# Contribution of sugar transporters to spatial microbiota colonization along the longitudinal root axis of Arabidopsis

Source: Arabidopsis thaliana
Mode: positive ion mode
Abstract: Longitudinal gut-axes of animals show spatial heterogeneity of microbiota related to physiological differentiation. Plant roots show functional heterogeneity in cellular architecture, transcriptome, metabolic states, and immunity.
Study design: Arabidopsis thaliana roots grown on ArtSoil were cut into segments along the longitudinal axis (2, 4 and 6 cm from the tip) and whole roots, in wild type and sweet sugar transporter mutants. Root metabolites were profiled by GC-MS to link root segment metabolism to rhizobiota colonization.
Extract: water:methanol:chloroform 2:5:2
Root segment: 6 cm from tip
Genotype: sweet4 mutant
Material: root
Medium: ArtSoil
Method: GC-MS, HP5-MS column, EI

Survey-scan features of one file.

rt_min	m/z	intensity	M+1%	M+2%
21.94	235.1	4.2e3	-	-
21.94	293.1	4.1e3	-	-
21.94	203.1	4.0e3	-	-
21.94	155.0	3.7e3	-	-
21.94	305.1	3.7e3	-	-
21.94	294.1	3.6e3	-	-
21.94	101.0	3.5e3	-	-
21.94	143.0	3.1e3	-	-
21.94	257.0	2.3e3	-	-
21.94	241.0	2.1e3	-	-
21.94	237.0	2.0e3	-	-
21.94	247.1	1.9e3	22	-
21.94	158.0	1.6e3	-	-
21.94	162.0	1.5e3	-	-
21.94	139.1	1.4e3	-	-
21.94	306.1	1.4e3	-	-
21.94	153.0	1.3e3	-	-
21.94	181.0	1.3e3	-	-
21.95	450.2	1.1e4	46	26
21.95	331.1	7.3e3	35	26
21.95	231.1	4.9e3	-	-
21.95	236.1	3.4e3	-	-
21.95	233.1	2.0e3	-	-
21.95	259.0	2.0e3	-	-
21.95	183.0	1.8e3	-	-
21.95	317.1	1.7e3	-	-
21.95	234.0	1.6e3	-	-
21.95	88.0	1.5e3	-	-
21.95	141.0	1.5e3	-	-
21.98	175.0	1.3e3	-	-
21.99	190.0	1.8e3	-	-
21.99	230.1	6.6e3	-	-
21.99	305.1	6.2e3	-	-
21.99	319.1	4.9e3	-	-
21.99	523.2	1.4e3	40	-
21.99	318.2	6.6e3	-	-
21.99	433.2	5.9e3	42	27
21.99	293.1	3.6e3	29	-
21.99	306.1	2.4e3	-	-
21.99	320.1	2.0e3	-	-
21.99	291.0	1.9e3	-	-
21.99	307.1	1.3e3	-	-
22.00	345.1	1.5e3	-	-
22.01	346.1	2.0e3	-	-
22.11	72.0	1.7e3	-	-
22.14	450.2	1.6e3	-	-
22.14	354.2	6.4e3	-	-
22.14	205.1	5.5e3	-	-
22.14	403.0	2.5e3	43	-
22.14	266.0	2.0e3	-	-
22.14	235.0	1.6e3	-	-
22.15	267.0	1.0e4	30	-
22.15	369.1	9.1e3	40	-
22.15	265.0	5.5e3	-	-
22.15	505.2	4.4e3	40	21
22.15	279.1	3.5e3	-	-
22.15	371.1	3.1e3	26	-
22.15	489.1	1.9e3	42	-
22.15	577.1	1.4e3	55	-
22.15	175.9	1.4e3	-	-
22.15	503.2	1.2e4	52	-
22.15	431.1	1.2e4	34	13
22.15	327.0	7.8e3	34	-
22.15	401.0	6.3e3	33	-
22.15	415.1	5.9e3	44	-
22.15	339.0	3.7e3	34	-
22.15	145.0	3.2e3	-	-
22.15	399.0	2.8e3	42	-
22.15	87.0	2.2e3	-	-
22.15	280.0	2.0e3	-	-
22.15	417.0	2.0e3	31	22
22.15	461.0	1.9e3	39	-
22.15	475.0	1.7e3	38	-
22.15	413.0	1.6e3	36	-
22.15	353.0	1.4e3	-	-
22.15	325.0	3.8e3	35	-
22.15	206.1	2.9e3	-	-
22.16	183.1	1.4e3	-	-
22.18	243.1	3.7e3	-	-
22.18	157.0	2.3e3	-	-
22.18	319.1	2.2e3	-	-
22.18	259.1	1.6e3	-	-
22.18	229.1	1.3e3	-	-
22.18	169.0	7.3e3	19	13
22.18	271.1	3.7e3	26	22
22.18	230.1	3.0e3	-	-
22.18	231.0	2.4e3	-	-
22.18	258.0	1.8e3	-	-
22.18	245.0	1.3e3	-	-
22.18	315.1	5.4e3	31	-
22.19	299.0	2.8e3	31	-
22.19	317.0	1.8e3	-	-
22.38	156.9	1.3e3	-	-
22.42	378.2	1.7e3	39	15
22.42	146.0	1.6e3	-	-
22.54	295.1	1.7e3	-	-
22.63	361.1	1.8e3	-	-
22.67	146.0	1.4e3	-	-
22.67	190.1	1.5e3	-	-
22.67	134.0	5.0e3	-	-
22.72	82.1	1.5e3	-	-
22.74	319.1	1.9e3	32	-
22.74	233.9	1.3e3	-	-
22.74	129.0	6.2e3	-	-
22.74	264.1	4.6e3	-	-
22.74	219.0	3.3e3	-	-
22.74	450.2	1.7e3	-	-
22.75	361.2	1.1e4	34	18
22.75	169.0	4.2e3	18	-
22.75	271.1	3.2e3	28	22
22.75	243.1	3.2e3	28	-
22.75	232.0	2.3e3	-	-
22.75	203.0	1.7e3	-	-
22.75	218.1	6.6e3	-	-
22.75	305.1	1.8e3	-	-
22.76	130.0	3.4e3	-	-
22.76	157.0	1.8e3	-	-
22.76	206.0	1.7e3	-	-
22.76	155.0	2.5e3	-	-
22.83	67.0	2.5e3	-	-
22.85	232.1	1.7e3	-	-
22.86	146.0	1.5e3	-	-
22.86	284.0	1.8e3	-	-
22.87	417.0	1.7e3	35	-
22.87	399.0	1.4e3	-	-
22.87	343.0	4.3e3	-	-
22.87	505.1	2.9e3	41	22
22.87	371.1	2.2e3	33	-
22.87	403.0	1.9e3	39	-
22.87	341.0	1.2e4	33	-
22.87	503.2	7.7e3	51	-
22.87	369.1	6.2e3	-	-
22.87	415.0	3.8e3	43	-
22.87	205.0	3.5e3	-	-
22.87	325.0	3.2e3	35	-
22.87	370.1	2.7e3	-	-
22.87	339.0	2.2e3	-	-
22.87	206.0	2.1e3	-	-
22.87	145.0	2.0e3	-	-
22.87	266.0	1.4e3	-	-
22.87	156.9	1.4e3	-	-
22.88	401.0	3.3e3	-	-
22.88	279.0	3.3e3	-	-
22.88	402.0	1.5e3	-	-
22.91	406.0	1.3e3	-	-
22.97	63.0	1.3e3	-	-
23.05	297.1	1.1e4	28	-
23.13	482.4	1.4e3	51	-
23.19	298.1	1.6e3	-	-
23.20	297.1	4.7e3	-	-
23.20	232.0	4.2e3	-	-
23.21	233.0	1.3e3	-	-
23.31	162.1	1.5e3	-	-
23.31	122.0	1.4e3	-	-
23.31	92.0	1.5e3	-	-
23.32	255.1	6.1e3	-	-
23.32	105.0	5.6e3	-	-
23.32	161.1	4.6e3	-	-
23.32	143.0	3.7e3	-	-
23.32	93.0	3.7e3	-	-
23.32	160.1	3.3e3	-	-
23.32	120.0	3.0e3	-	-
23.32	123.1	2.7e3	-	-
23.32	146.1	2.6e3	-	-
23.32	155.0	2.4e3	-	-
23.32	175.1	2.2e3	-	-
23.32	157.0	2.1e3	-	-
23.32	229.1	1.8e3	-	-
23.32	108.0	1.5e3	-	-
23.32	187.0	1.5e3	-	-
23.32	199.1	1.5e3	-	-
23.32	145.1	6.9e3	-	-
23.32	121.1	6.8e3	-	-
23.32	81.0	6.3e3	-	-
23.32	367.3	5.9e3	31	15
23.32	107.1	5.3e3	-	-
23.32	109.1	4.8e3	-	-
23.32	213.1	3.2e3	-	-
23.32	173.1	2.4e3	-	-
23.32	215.1	2.2e3	-	-
23.32	158.1	2.0e3	-	-
23.32	457.4	1.8e3	-	-
23.32	201.1	1.6e3	-	-
23.32	185.0	1.4e3	-	-
23.32	247.1	1.4e3	-	-
23.32	230.0	1.3e3	-	-
23.32	95.1	6.6e3	-	-
23.32	472.4	5.9e3	36	15
23.32	159.1	5.3e3	-	-
23.32	342.2	4.2e3	-	-
23.32	130.0	3.9e3	-	-
23.32	189.0	3.1e3	-	-
23.32	261.2	3.0e3	31	13
23.32	219.0	2.4e3	-	-
23.32	289.2	1.5e3	-	-
23.32	171.1	1.4e3	-	-
23.32	190.0	1.3e3	-	-
23.33	203.1	2.8e3	-	-
23.33	165.0	2.8e3	-	-
23.33	233.1	2.4e3	-	-
